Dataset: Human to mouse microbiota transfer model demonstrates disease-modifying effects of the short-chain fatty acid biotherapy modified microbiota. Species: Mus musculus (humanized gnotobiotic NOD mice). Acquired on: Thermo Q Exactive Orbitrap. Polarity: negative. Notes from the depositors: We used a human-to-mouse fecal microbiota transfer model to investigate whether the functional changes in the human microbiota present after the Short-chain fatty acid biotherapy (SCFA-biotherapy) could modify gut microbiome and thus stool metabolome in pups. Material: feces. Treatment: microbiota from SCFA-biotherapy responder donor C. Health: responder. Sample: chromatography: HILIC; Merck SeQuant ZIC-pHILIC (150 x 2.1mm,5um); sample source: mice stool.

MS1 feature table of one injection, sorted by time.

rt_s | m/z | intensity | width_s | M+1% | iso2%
595 | 306.0572 | 6.5e5 | 15 | - | -
595 | 225.0514 | 5.7e5 | 12 | - | -
595 | 268.0942 | 5.2e5 | 15 | - | -
595 | 156.0777 | 4.4e5 | 17 | - | -
595 | 284.0536 | 4.3e5 | 20 | - | -
595 | 263.0227 | 4.1e5 | 16 | - | -
595 | 337.1399 | 3.5e5 | 30 | - | -
595 | 373.1608 | 3.4e5 | 46 | - | -
595 | 147.0297 | 3.2e5 | 25 | - | -
595 | 169.0980 | 2.7e5 | 22 | - | -
596 | 323.0769 | 2.2e6 | 25 | - | -
596 | 259.1182 | 1.4e6 | 16 | - | -
596 | 165.0226 | 1.0e6 | 33 | - | -
596 | 424.2085 | 4.8e5 | 16 | - | -
596 | 228.0510 | 3.6e5 | 30 | - | -
596 | 266.0335 | 2.6e5 | 13 | - | -
596 | 366.1186 | 2.5e5 | 13 | - | -
596 | 116.0351 | 2.5e5 | 25 | - | -
597 | 174.0986 | 2.3e6 | 15 | - | -
597 | 261.1342 | 8.2e5 | 25 | - | -
597 | 284.0770 | 8.1e5 | 54 | - | -
597 | 363.1201 | 3.1e5 | 5 | - | -
597 | 301.0914 | 2.8e5 | 19 | - | -
597 | 114.0195 | 2.8e5 | 14 | - | -
597 | 395.0969 | 2.8e5 | 44 | - | -
597 | 148.0615 | 2.6e5 | 10 | - | -
597 | 381.0764 | 2.6e5 | 17 | - | -
598 | 245.1392 | 2.7e6 | 14 | - | -
598 | 451.0656 | 1.3e6 | 18 | - | -
598 | 218.1029 | 1.1e6 | 52 | - | -
598 | 254.1234 | 8.5e5 | 15 | - | -
598 | 122.0659 | 7.5e5 | 14 | - | -
598 | 206.9701 | 4.1e5 | 15 | - | -
598 | 237.1240 | 3.2e5 | 54 | - | -
598 | 282.0439 | 2.6e5 | 14 | - | -
599 | 201.1130 | 1.2e6 | 55 | - | -
599 | 227.0671 | 1.0e6 | 41 | - | -
599 | 493.0976 | 5.8e5 | 30 | - | -
599 | 339.1187 | 5.8e5 | 32 | - | -
599 | 347.1246 | 4.3e5 | 28 | - | -
599 | 283.1176 | 3.9e5 | 18 | - | -
599 | 324.0797 | 3.8e5 | 17 | - | -
599 | 259.0455 | 3.0e5 | 23 | - | -
599 | 322.0929 | 2.7e5 | 21 | - | -
600 | 184.0725 | 6.1e5 | 25 | - | -
600 | 569.1124 | 3.9e5 | 36 | - | -
600 | 182.0944 | 3.6e5 | 71 | - | -
600 | 181.0617 | 3.5e5 | 25 | - | -
600 | 334.0597 | 3.4e5 | 27 | - | -
601 | 265.1190 | 2.9e6 | 13 | 15 | -
601 | 659.3320 | 5.8e5 | 15 | - | -
601 | 174.0406 | 5.4e5 | 20 | - | -
601 | 270.0608 | 4.8e5 | 21 | - | -
601 | 412.0543 | 4.7e5 | 11 | - | -
601 | 207.0342 | 4.1e5 | 8 | - | -
601 | 388.1212 | 3.6e5 | 34 | - | -
601 | 246.1424 | 3.5e5 | 12 | - | -
602 | 228.9784 | 2.1e6 | 15 | - | -
602 | 204.9811 | 4.9e5 | 16 | - | -
602 | 267.0177 | 4.2e5 | 38 | - | -
602 | 248.0568 | 3.9e5 | 20 | - | -
602 | 215.1033 | 3.9e5 | 29 | - | -
602 | 413.1675 | 3.8e5 | 13 | - | -
602 | 379.1500 | 3.5e5 | 51 | - | -
602 | 268.9709 | 3.5e5 | 15 | - | -
602 | 287.0227 | 3.2e5 | 15 | - | -
602 | 171.0410 | 3.2e5 | 18 | - | -
602 | 331.1016 | 8.1e5 | 25 | - | -
602 | 343.1500 | 6.6e5 | 25 | - | -
602 | 315.1200 | 4.1e5 | 84 | - | -
602 | 135.0562 | 3.5e5 | 34 | - | -
602 | 325.1401 | 3.4e5 | 27 | - | -
602 | 206.0749 | 2.9e5 | 13 | - | -
602 | 296.1133 | 2.7e5 | 16 | - | -
603 | 268.9969 | 3.2e5 | 14 | - | -
604 | 207.0232 | 5.6e5 | 13 | - | -
604 | 207.0506 | 3.8e5 | 32 | - | -
604 | 521.1538 | 3.6e5 | 13 | - | -
604 | 309.1013 | 3.1e5 | 33 | - | -
604 | 326.1213 | 2.6e5 | 6 | - | -
605 | 201.0515 | 1.1e6 | 15 | - | -
605 | 206.9764 | 8.7e5 | 15 | - | -
605 | 198.0879 | 6.9e5 | 49 | - | -
605 | 171.0296 | 3.7e5 | 31 | - | -
605 | 197.0817 | 2.8e5 | 32 | - | -
605 | 541.2069 | 2.8e5 | 13 | - | -
606 | 236.0782 | 2.4e6 | 18 | - | -
606 | 465.1504 | 5.2e5 | 28 | - | -
606 | 207.0130 | 4.9e5 | 12 | - | -
606 | 122.0610 | 2.8e5 | 31 | - | -
606 | 210.0603 | 2.6e5 | 7 | - | -
608 | 258.0978 | 1.3e6 | 26 | - | -
608 | 123.0562 | 6.8e5 | 23 | - | -
608 | 234.0625 | 3.3e5 | 16 | - | -
608 | 199.0721 | 2.9e5 | 32 | - | -
608 | 301.0561 | 2.8e5 | 13 | - | -
608 | 268.0465 | 2.7e5 | 11 | - | -
609 | 305.1156 | 6.3e5 | 12 | - | -
609 | 797.1557 | 5.9e5 | 44 | - | -
609 | 223.0818 | 5.5e5 | 27 | - | -
609 | 153.0668 | 3.6e5 | 30 | - | -
609 | 273.1339 | 3.5e5 | 85 | - | -
609 | 187.0247 | 3.2e5 | 18 | - | -
609 | 352.1515 | 3.2e5 | 14 | - | -
609 | 209.0466 | 3.1e5 | 19 | - | -
609 | 225.0766 | 3.0e5 | 34 | - | -
609 | 208.0616 | 2.6e5 | 20 | - | -
609 | 348.1291 | 2.5e5 | 39 | - | -
610 | 398.0741 | 1.6e6 | 44 | 50 | -
610 | 350.1356 | 3.1e5 | 23 | - | -
611 | 243.0982 | 1.1e6 | 22 | - | -
611 | 112.0514 | 4.0e5 | 22 | - | -
611 | 304.6144 | 3.7e5 | 24 | - | -
611 | 276.0732 | 3.2e5 | 15 | - | -
611 | 296.0442 | 3.0e5 | 25 | - | -
611 | 329.0857 | 2.8e5 | 19 | - | -
611 | 306.0645 | 2.7e5 | 8 | - | -
611 | 157.0130 | 1.0e6 | 15 | - | -
611 | 309.0605 | 3.7e5 | 7 | - | -
611 | 248.0651 | 3.3e5 | 11 | - | -
612 | 230.0664 | 1.3e6 | 32 | - | -
612 | 140.0351 | 2.6e5 | 13 | - | -
613 | 249.0613 | 2.4e6 | 18 | - | -
613 | 273.1817 | 1.5e6 | 15 | - | -
613 | 110.0358 | 1.1e6 | 15 | - | -
613 | 273.0382 | 8.8e5 | 17 | - | -
613 | 421.1288 | 5.0e5 | 6 | - | -
613 | 303.1567 | 4.9e5 | 16 | - | -
613 | 141.0192 | 4.9e5 | 24 | - | -
613 | 273.0974 | 4.0e5 | 50 | - | -
613 | 278.0964 | 3.7e5 | 24 | - | -
613 | 317.1353 | 3.6e5 | 76 | - | -
613 | 303.1199 | 3.5e5 | 25 | - | -
613 | 379.0964 | 3.4e5 | 16 | - | -
613 | 270.0732 | 3.4e5 | 13 | - | -
613 | 155.0459 | 2.9e5 | 15 | - | -
613 | 159.0661 | 2.7e5 | 39 | - | -
614 | 220.0725 | 1.5e6 | 29 | - | -
614 | 306.0974 | 6.3e5 | 31 | - | -
614 | 172.0248 | 3.5e5 | 13 | - | -
615 | 196.0724 | 4.3e5 | 16 | - | -
615 | 282.1213 | 4.2e5 | 19 | - | -
615 | 199.0974 | 4.0e5 | 92 | - | -
615 | 539.1393 | 3.1e5 | 17 | - | -
615 | 433.1132 | 2.6e5 | 16 | - | -
616 | 235.0820 | 2.6e6 | 54 | - | -
616 | 228.0987 | 2.2e6 | 38 | - | -
616 | 431.0823 | 4.5e5 | 15 | - | -
616 | 233.0103 | 3.8e5 | 34 | - | -
616 | 367.1501 | 3.2e5 | 54 | - | -
616 | 195.0326 | 2.9e5 | 15 | - | -
616 | 663.3621 | 2.7e5 | 16 | - | -
617 | 201.0403 | 1.6e6 | 26 | - | -
617 | 290.1242 | 6.8e5 | 73 | - | -
617 | 213.0075 | 4.9e5 | 13 | - | -
617 | 798.1562 | 2.9e5 | 13 | - | -
618 | 87.0085 | 4.4e5 | 18 | - | -
618 | 246.0877 | 4.2e5 | 15 | - | -
618 | 211.0492 | 3.3e5 | 6 | - | -
618 | 135.0661 | 3.3e5 | 22 | - | -
618 | 224.9707 | 2.9e5 | 18 | - | -
619 | 239.0669 | 1.8e6 | 15 | - | -
619 | 307.0844 | 9.6e5 | 29 | - | -
619 | 195.0659 | 6.0e5 | 16 | - | -
619 | 313.1046 | 2.9e5 | 8 | - | -
620 | 284.0437 | 1.5e6 | 20 | - | -
620 | 263.0777 | 8.1e5 | 88 | - | -
620 | 396.1285 | 7.3e5 | 26 | - | -
620 | 155.0824 | 4.3e5 | 10 | - | -
620 | 570.1340 | 3.9e5 | 26 | - | -
620 | 288.0718 | 3.4e5 | 13 | - | -
620 | 384.0752 | 3.3e5 | 30 | - | -
620 | 235.0264 | 2.8e5 | 22 | - | -
621 | 176.0463 | 1.1e6 | 22 | - | -
621 | 363.1421 | 8.8e5 | 37 | - | -
621 | 253.1304 | 8.5e5 | 13 | - | -
621 | 289.1653 | 6.9e5 | 16 | - | -
621 | 153.0389 | 5.4e5 | 16 | - | -
621 | 224.9892 | 3.8e5 | 14 | - | -
621 | 245.0300 | 3.6e5 | 20 | - | -
621 | 387.1879 | 3.2e5 | 13 | - | -
621 | 144.0790 | 2.5e5 | 13 | - | -
621 | 271.0818 | 1.7e6 | 38 | - | -
621 | 307.1298 | 7.4e5 | 17 | - | -
621 | 347.0957 | 3.4e5 | 28 | - | -
621 | 100.0402 | 3.2e5 | 30 | - | -
621 | 282.0614 | 2.9e5 | 24 | - | -
621 | 366.1182 | 2.8e5 | 9 | - | -
622 | 157.0505 | 1.3e6 | 28 | - | -
622 | 159.5350 | 6.2e5 | 21 | - | -
622 | 383.5704 | 5.8e5 | 22 | - | -
622 | 258.0764 | 4.3e5 | 11 | - | -
622 | 381.0757 | 4.3e5 | 21 | - | -
622 | 210.0881 | 3.8e5 | 22 | - | -
622 | 169.0505 | 3.1e5 | 22 | - | -
622 | 309.0184 | 3.0e5 | 12 | - | -
622 | 432.1494 | 2.7e5 | 16 | - | -
623 | 297.1090 | 1.6e6 | 29 | - | -
623 | 380.0934 | 6.2e5 | 20 | - | -
623 | 390.1643 | 2.7e5 | 13 | - | -
